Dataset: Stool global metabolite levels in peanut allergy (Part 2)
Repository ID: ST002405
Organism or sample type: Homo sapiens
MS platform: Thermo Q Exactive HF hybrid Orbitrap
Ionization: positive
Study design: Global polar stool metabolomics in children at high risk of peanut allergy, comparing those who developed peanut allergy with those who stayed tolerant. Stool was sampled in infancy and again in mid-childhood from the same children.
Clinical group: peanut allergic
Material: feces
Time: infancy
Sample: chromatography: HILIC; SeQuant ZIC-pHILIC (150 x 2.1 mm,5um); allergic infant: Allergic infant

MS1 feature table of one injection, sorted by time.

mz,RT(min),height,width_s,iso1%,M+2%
389.1207,4.43,1.9e5,19,-,-
221.1027,4.43,1.5e5,20,-,-
90.0919,4.43,1.4e5,32,-,-
277.1080,4.43,1.3e5,20,-,-
116.0533,4.43,1.2e5,9,-,-
261.0958,4.43,1.1e5,15,-,-
336.1634,4.43,9.9e4,31,-,-
100.0948,4.45,3.5e5,5,-,-
238.1064,4.45,1.7e5,46,-,-
194.0816,4.45,1.6e5,26,-,-
197.0916,4.45,1.5e5,28,-,-
177.0551,4.45,1.1e5,11,-,-
298.0982,4.45,9.3e4,19,-,-
184.0973,4.45,9.2e4,35,-,-
159.0654,4.45,9.2e4,9,-,-
130.0867,4.47,3.7e5,17,-,-
191.0535,4.47,2.4e5,28,-,-
194.0651,4.47,1.4e5,28,-,-
277.1056,4.47,1.3e5,19,-,-
149.0601,4.47,1.0e5,13,-,-
336.1666,4.47,9.4e4,27,-,-
132.0851,4.49,3.4e5,10,-,-
197.0450,4.49,1.6e5,18,-,-
126.0553,4.49,1.6e5,11,-,-
266.1224,4.49,1.2e5,11,-,-
119.0901,4.49,1.2e5,17,-,-
334.1744,4.49,9.0e4,32,-,-
103.0395,4.51,3.6e5,23,-,-
104.0533,4.51,1.2e5,21,-,-
111.0558,4.54,1.0e5,8,-,-
172.1083,4.56,2.3e5,16,-,-
194.1042,4.56,1.7e5,8,-,-
141.1028,4.56,1.0e5,7,-,-
135.1018,4.58,6.4e5,14,-,-
132.1023,4.58,2.9e5,6,-,-
72.0451,4.58,2.3e5,14,-,-
111.0446,4.58,2.0e5,11,-,-
142.0868,4.58,2.0e5,13,-,-
238.1083,4.58,2.0e5,40,-,-
137.0601,4.58,1.7e5,14,-,-
182.0817,4.58,1.3e5,17,-,-
180.1594,4.58,9.1e4,28,-,-
145.0499,4.60,2.5e5,18,-,-
150.0588,4.60,2.2e5,22,-,-
197.0926,4.60,1.5e5,31,-,-
174.0588,4.60,1.4e5,24,-,-
155.0819,4.60,1.3e5,13,-,-
233.9152,4.62,3.4e5,10,-,-
213.0988,4.62,1.8e5,35,-,-
191.0454,4.62,1.2e5,19,-,-
132.9651,4.62,9.2e4,14,-,-
237.9123,4.62,8.7e4,6,-,-
235.9121,4.64,2.9e5,14,-,-
130.9669,4.64,1.4e5,9,-,-
79.0219,4.64,1.1e5,17,-,-
235.9138,4.66,2.5e5,12,-,-
135.1019,4.68,5.4e5,20,-,-
152.1285,4.68,2.0e5,30,-,-
130.0868,4.68,1.9e5,11,-,-
142.0867,4.68,1.8e5,17,-,-
248.1118,4.68,1.7e5,26,-,-
137.0600,4.68,1.6e5,21,-,-
278.1219,4.68,1.6e5,22,-,-
130.9670,4.72,1.2e5,11,-,-
265.1189,4.74,5.6e5,8,20,-
243.0987,4.74,1.5e5,22,-,-
111.0447,4.74,1.3e5,8,-,-
145.9860,4.74,9.8e4,7,-,-
155.0820,4.74,9.2e4,13,-,-
135.1019,4.76,6.4e5,23,-,-
233.1503,4.76,4.0e5,10,-,-
102.0555,4.76,3.5e5,22,-,-
147.0656,4.76,2.4e5,20,-,-
271.1162,4.76,1.8e5,52,-,-
182.0816,4.76,1.2e5,31,-,-
191.0458,4.76,1.1e5,11,-,-
100.1126,4.76,9.0e4,13,-,-
227.0922,4.76,8.7e4,70,-,-
180.0658,4.79,5.2e5,32,8,-
235.1194,4.79,5.1e5,22,7,18
200.0921,4.79,2.5e5,31,-,-
191.0538,4.79,1.7e5,8,-,-
281.0639,4.79,1.5e5,37,-,-
243.0965,4.79,1.1e5,28,-,-
152.1285,4.84,1.8e5,26,-,-
199.1080,4.84,9.4e4,17,-,-
165.0763,4.84,8.8e4,23,-,-
204.1234,4.86,5.1e5,40,-,-
248.1124,4.86,1.3e5,17,-,-
140.0347,4.86,1.3e5,6,-,-
191.1110,4.86,1.3e5,11,-,-
226.1083,4.86,1.2e5,30,-,-
132.0660,4.86,1.1e5,26,-,-
162.0587,4.88,3.5e5,34,-,-
167.0931,4.88,3.1e5,20,-,-
278.1230,4.88,1.6e5,71,-,-
163.0427,4.88,1.4e5,22,-,-
97.0403,4.88,1.3e5,13,-,-
112.0876,4.88,1.3e5,21,-,-
155.0706,4.88,1.1e5,43,-,-
250.1288,4.90,5.9e5,13,-,-
95.0610,4.90,2.4e5,21,-,-
158.0816,4.90,1.8e5,29,-,-
198.1239,4.90,1.0e5,26,-,-
132.1023,4.92,2.0e5,23,-,-
506.2822,4.94,9.0e4,21,-,-
145.0978,4.94,8.9e4,14,-,-
90.0920,4.96,1.2e5,35,-,-
112.0873,4.99,1.4e5,21,-,-
174.1239,4.99,1.4e5,8,-,-
170.0926,5.01,5.4e5,21,-,-
173.0812,5.01,4.4e5,22,-,-
166.0502,5.01,3.6e5,15,-,-
156.0659,5.01,3.6e5,30,-,-
138.0553,5.01,3.0e5,30,-,-
265.1101,5.01,3.0e5,28,17,-
213.0987,5.01,2.2e5,41,-,-
137.0602,5.01,1.7e5,31,-,-
278.1245,5.01,1.6e5,50,-,-
84.0451,5.01,1.5e5,25,-,-
281.1505,5.01,1.3e5,66,-,-
214.0904,5.01,1.1e5,70,-,-
198.1243,5.01,1.0e5,22,-,-
198.0765,5.01,1.0e5,16,-,-
154.0869,5.01,9.1e4,10,-,-
123.0478,5.03,5.9e5,15,-,-
236.1841,5.03,4.5e5,80,-,-
200.0922,5.03,1.7e5,19,-,-
245.0581,5.03,1.4e5,48,-,-
274.1746,5.03,9.2e4,26,-,-
152.0711,5.05,1.8e5,26,-,-
157.0976,5.05,1.8e5,22,-,-
177.0663,5.05,1.7e5,20,-,-
287.0916,5.05,1.7e5,26,-,-
304.1850,5.05,1.4e5,47,-,-
209.0813,5.05,1.2e5,31,-,-
145.0975,5.05,1.0e5,26,-,-
191.0919,5.05,1.0e5,43,-,-
188.1285,5.05,9.3e4,29,-,-
214.1078,5.05,8.9e4,14,-,-
174.1242,5.07,1.5e5,25,-,-
108.0448,5.07,9.9e4,13,-,-
159.0145,5.07,9.6e4,14,-,-
210.0750,5.07,9.0e4,35,-,-
156.0771,5.09,3.7e5,16,-,-
245.0600,5.09,1.7e5,30,-,-
304.1880,5.09,1.4e5,41,-,-
162.0958,5.09,1.0e5,23,-,-
102.0919,5.12,1.6e5,25,-,-
198.0764,5.14,1.4e5,32,-,-
140.0710,5.14,1.2e5,21,-,-
217.1071,5.14,9.2e4,37,-,-
355.0462,5.16,2.4e5,17,16,-
209.0815,5.16,1.3e5,19,-,-
201.0762,5.16,1.2e5,30,-,-
237.0403,5.16,1.2e5,29,-,-
225.1203,5.16,1.1e5,30,-,-
210.0768,5.16,1.0e5,27,-,-
288.1451,5.18,2.9e5,49,18,-
217.1184,5.18,2.2e5,32,-,-
125.0714,5.18,2.1e5,14,-,-
355.0498,5.18,2.0e5,21,19,-
171.0656,5.18,1.3e5,25,-,-
86.0970,5.18,1.1e5,22,-,-
199.1082,5.18,1.1e5,21,-,-
256.1165,5.18,1.1e5,16,-,-
293.1009,5.18,9.0e4,49,-,-
184.0973,5.20,2.4e5,31,-,-
183.0656,5.20,1.2e5,13,-,-
89.1080,5.20,1.2e5,20,-,-
271.1186,5.23,2.1e5,50,22,-
223.0837,5.23,1.0e5,34,-,-
288.1428,5.25,3.1e5,46,-,-
182.0486,5.27,9.6e4,16,-,-
241.1175,5.29,4.0e5,24,-,-
150.0778,5.29,2.0e5,17,-,-
156.0659,5.29,2.0e5,9,-,-
152.0711,5.29,1.5e5,18,-,-
183.0657,5.29,1.4e5,12,-,-
174.1130,5.29,1.4e5,7,-,-
140.0823,5.29,1.4e5,15,-,-
174.0764,5.29,1.3e5,22,-,-
230.1579,5.29,1.2e5,25,-,-
237.0384,5.29,1.1e5,30,-,-
86.0971,5.29,1.0e5,20,-,-
124.0145,5.31,4.4e5,11,-,-
124.0638,5.31,3.6e5,5,-,-
380.1719,5.31,3.5e5,7,22,-
442.3184,5.31,2.3e5,52,-,-
229.1176,5.31,2.2e5,16,-,-
253.1114,5.31,1.5e5,23,-,-
140.0821,5.31,1.4e5,23,-,-
506.2758,5.31,1.1e5,29,-,-
190.1439,5.31,1.1e5,9,-,-
506.2820,5.31,9.9e4,16,-,-
231.0844,5.31,9.8e4,24,-,-
394.1322,5.31,9.8e4,36,-,-
187.0605,5.31,9.6e4,11,-,-
209.0815,5.31,8.8e4,5,-,-
135.1019,5.33,6.2e5,60,-,-
124.0148,5.33,4.9e5,7,-,-
204.1234,5.33,1.3e5,22,-,-
214.1079,5.33,8.9e4,18,-,-
286.0905,5.36,5.0e5,7,-,-
241.1188,5.36,3.7e5,27,16,-
212.1020,5.36,2.3e5,22,-,-
222.0983,5.36,2.2e5,25,-,-
136.0622,5.36,1.9e5,21,-,-
149.0602,5.36,1.7e5,37,-,-
234.1528,5.36,1.4e5,37,-,-
225.1217,5.36,1.2e5,35,-,-
256.1164,5.36,1.2e5,18,-,-
182.0486,5.36,1.2e5,11,-,-
236.1482,5.36,1.0e5,43,-,-
201.1125,5.36,9.1e4,13,-,-
318.0989,5.38,9.0e4,23,-,-
132.1023,5.40,2.6e5,37,-,-
229.1185,5.40,2.3e5,25,-,-
227.1027,5.40,1.6e5,17,-,-
298.1298,5.40,1.4e5,33,-,-
171.0657,5.40,9.9e4,7,-,-
263.1498,5.43,3.7e5,29,-,-
211.1085,5.43,1.4e5,11,-,-
198.0767,5.43,1.4e5,18,-,-
276.1092,5.43,8.9e4,63,-,-
318.0952,5.43,8.9e4,18,-,-
263.1477,5.45,3.1e5,34,-,-
183.1018,5.45,1.3e5,34,-,-
152.1283,5.45,1.3e5,15,-,-
86.0971,5.45,1.2e5,18,-,-
234.1539,5.45,1.1e5,21,-,-
286.1270,5.45,1.0e5,15,-,-
209.1014,5.45,1.0e5,16,-,-
349.0809,5.45,8.9e4,27,-,-
174.0553,5.48,2.1e5,28,-,-
125.0369,5.48,2.0e5,15,-,-
159.0655,5.48,1.2e5,10,-,-
185.1177,5.48,9.4e4,12,-,-
352.1411,5.48,9.1e4,28,-,-
147.0849,5.48,9.1e4,51,-,-
228.1228,5.48,8.8e4,22,-,-
239.1400,5.48,8.7e4,26,-,-
165.0662,5.50,3.6e5,27,-,-
247.1279,5.50,2.4e5,38,-,-
298.1269,5.50,1.6e5,39,-,-
222.0988,5.50,1.4e5,31,-,-
232.1172,5.50,1.3e5,30,-,-
230.1591,5.50,1.2e5,42,-,-
394.1366,5.50,1.1e5,26,-,-
201.1125,5.50,1.1e5,22,-,-
449.1944,5.50,9.3e4,25,-,-
211.0971,5.50,9.2e4,25,-,-
214.0478,5.52,5.5e5,26,11,-
229.1186,5.52,2.4e5,31,-,-
130.0866,5.52,2.2e5,25,-,-
325.1376,5.52,1.9e5,26,-,-
183.0768,5.52,1.5e5,19,-,-
236.1501,5.52,1.3e5,37,-,-
169.0691,5.52,1.1e5,13,-,-
279.1326,5.52,9.8e4,38,-,-
348.1747,5.52,9.3e4,25,-,-
276.1063,5.52,8.9e4,55,-,-
124.0643,5.55,6.5e5,7,7,-
224.0591,5.55,5.2e5,19,-,-
240.0857,5.55,5.1e5,17,13,-
325.1405,5.55,1.9e5,22,28,-
193.0863,5.55,1.9e5,19,-,-
306.1560,5.55,1.3e5,19,-,-
306.1530,5.55,1.3e5,23,-,-
202.0713,5.55,1.2e5,16,-,-
123.9902,5.55,1.1e5,19,-,-
244.0819,5.55,1.0e5,9,-,-
143.0342,5.55,9.7e4,10,-,-
395.2011,5.55,9.6e4,24,-,-
144.1022,5.57,4.0e5,11,-,-
125.0370,5.57,2.3e5,11,-,-
190.1439,5.57,1.9e5,13,-,-
148.0430,5.57,1.8e5,23,-,-
227.1025,5.57,1.7e5,33,-,-
139.0757,5.57,1.6e5,18,-,-
150.0554,5.57,1.6e5,18,-,-
328.1023,5.57,1.5e5,27,-,-
285.1322,5.57,1.1e5,31,-,-
123.7118,5.57,1.1e5,25,-,-
159.0657,5.57,1.1e5,14,-,-
196.0971,5.57,1.0e5,29,-,-
124.3688,5.57,1.0e5,19,-,-
300.3388,5.57,9.6e4,14,-,-
255.1324,5.57,9.6e4,22,-,-
211.0608,5.57,8.9e4,16,-,-
124.0150,5.59,6.4e5,14,-,-
224.0586,5.59,5.0e5,18,-,-
193.0862,5.59,1.9e5,9,-,-
203.1023,5.59,1.8e5,11,-,-
90.0919,5.59,1.3e5,42,-,-
124.0254,5.59,1.0e5,9,-,-
227.1225,5.59,9.3e4,16,-,-
124.0896,5.59,9.2e4,12,-,-
232.1381,5.59,9.1e4,38,-,-
224.1120,5.59,9.0e4,30,-,-
124.0650,5.62,5.4e5,18,9,-
269.1619,5.62,1.4e5,37,-,-
241.1059,5.62,1.1e5,29,-,-
311.1090,5.62,9.8e4,22,-,-
160.0760,5.62,9.4e4,15,-,-
240.0871,5.64,4.4e5,26,15,-
207.0846,5.64,4.1e5,14,-,-
199.0830,5.64,3.9e5,24,-,-
247.1296,5.64,2.5e5,45,-,-
240.1008,5.64,2.2e5,9,-,-
304.1303,5.64,1.9e5,24,-,-
95.0610,5.64,1.6e5,16,-,-
202.1808,5.64,1.4e5,8,-,-
177.0953,5.64,1.2e5,16,-,-
311.1116,5.64,1.1e5,18,-,-
139.0182,5.64,1.0e5,28,-,-
196.1182,5.64,9.3e4,23,-,-
120.0658,5.64,9.2e4,7,-,-
255.1325,5.64,8.9e4,17,-,-
223.1083,5.66,4.7e5,19,-,-
221.0947,5.66,1.8e5,21,-,-
269.1595,5.66,1.6e5,30,-,-
377.1433,5.66,1.5e5,33,-,-
286.0729,5.66,1.4e5,26,-,-
210.1130,5.66,1.4e5,29,-,-
130.0867,5.66,1.4e5,14,-,-
377.1471,5.66,1.2e5,30,-,-
241.1038,5.66,1.1e5,20,-,-
398.1785,5.66,9.8e4,19,-,-
133.0976,5.66,9.0e4,12,-,-
117.0550,5.68,4.3e5,16,-,-
124.0142,5.68,3.8e5,8,-,-
124.0640,5.68,3.7e5,5,-,-
132.1023,5.68,2.4e5,22,-,-
226.1282,5.68,2.0e5,19,-,-
304.1276,5.68,1.9e5,32,-,-
210.1118,5.68,1.6e5,19,-,-
188.0711,5.68,1.3e5,25,-,-
223.1071,5.70,3.8e5,19,-,-
286.0757,5.70,1.5e5,26,-,-
190.1438,5.70,1.4e5,18,-,-
219.1230,5.70,1.2e5,37,-,-
285.1292,5.70,9.3e4,40,-,-
240.1023,5.73,3.1e5,23,-,-
213.0749,5.73,1.9e5,14,-,-
131.0705,5.73,1.2e5,8,-,-
279.1354,5.73,1.1e5,33,-,-
227.1034,5.75,1.5e5,23,-,-
129.0550,5.77,1.1e5,11,-,-
131.0707,5.79,1.2e5,27,-,-
144.1023,5.82,5.1e5,23,-,-
226.1185,5.82,2.2e5,40,-,-
177.0955,5.82,1.8e5,21,-,-
234.0761,5.82,1.5e5,46,-,-
213.0864,5.82,1.3e5,19,-,-
120.0660,5.82,1.3e5,19,-,-
150.0779,5.84,6.0e5,17,-,-
222.0799,5.84,2.0e5,12,-,-
248.1467,5.84,1.2e5,24,-,-
219.1236,5.84,9.3e4,22,-,-
160.0604,5.84,8.9e4,36,-,-
196.0834,5.86,2.6e5,13,-,-
234.0779,5.86,2.3e5,23,-,-
89.1080,5.86,1.7e5,47,-,-
185.0923,5.86,1.2e5,31,-,-
213.0986,5.89,2.4e5,37,-,-
221.0958,5.89,2.1e5,40,-,-
264.0888,5.89,1.9e5,20,-,-
213.0872,5.89,1.8e5,19,-,-
214.0912,5.89,1.4e5,56,-,-
100.0398,5.89,1.4e5,12,-,-
178.1078,5.89,1.3e5,22,-,-
175.0970,5.89,1.1e5,30,-,-
331.1990,5.89,1.0e5,44,-,-
156.0658,5.89,9.7e4,8,-,-
201.1473,5.89,9.4e4,35,-,-
228.0856,5.91,5.1e5,25,10,-
226.1285,5.91,3.9e5,37,-,-
271.0793,5.91,3.4e5,20,-,-
170.0927,5.91,2.9e5,21,-,-
213.0990,5.91,2.6e5,51,-,-
330.1165,5.91,2.4e5,36,-,-
187.1333,5.91,2.2e5,15,-,-
264.0912,5.91,1.9e5,23,-,-
72.0815,5.91,1.9e5,47,-,-
129.0552,5.91,1.8e5,8,-,-
117.0663,5.91,1.8e5,16,-,-
216.0870,5.91,1.7e5,34,-,-
248.1118,5.91,1.7e5,46,-,-
215.0521,5.91,1.6e5,5,-,-
220.0819,5.91,1.4e5,20,-,-
259.1300,5.91,1.2e5,32,-,-
259.1277,5.91,1.1e5,40,-,-
157.0864,5.91,1.1e5,29,-,-
334.1148,5.91,1.1e5,28,-,-
223.1547,5.91,9.4e4,22,-,-
70.0659,5.91,8.8e4,13,-,-
188.0381,5.93,3.2e5,17,-,-
308.1323,5.93,2.6e5,30,-,-
157.0976,5.93,1.8e5,23,-,-
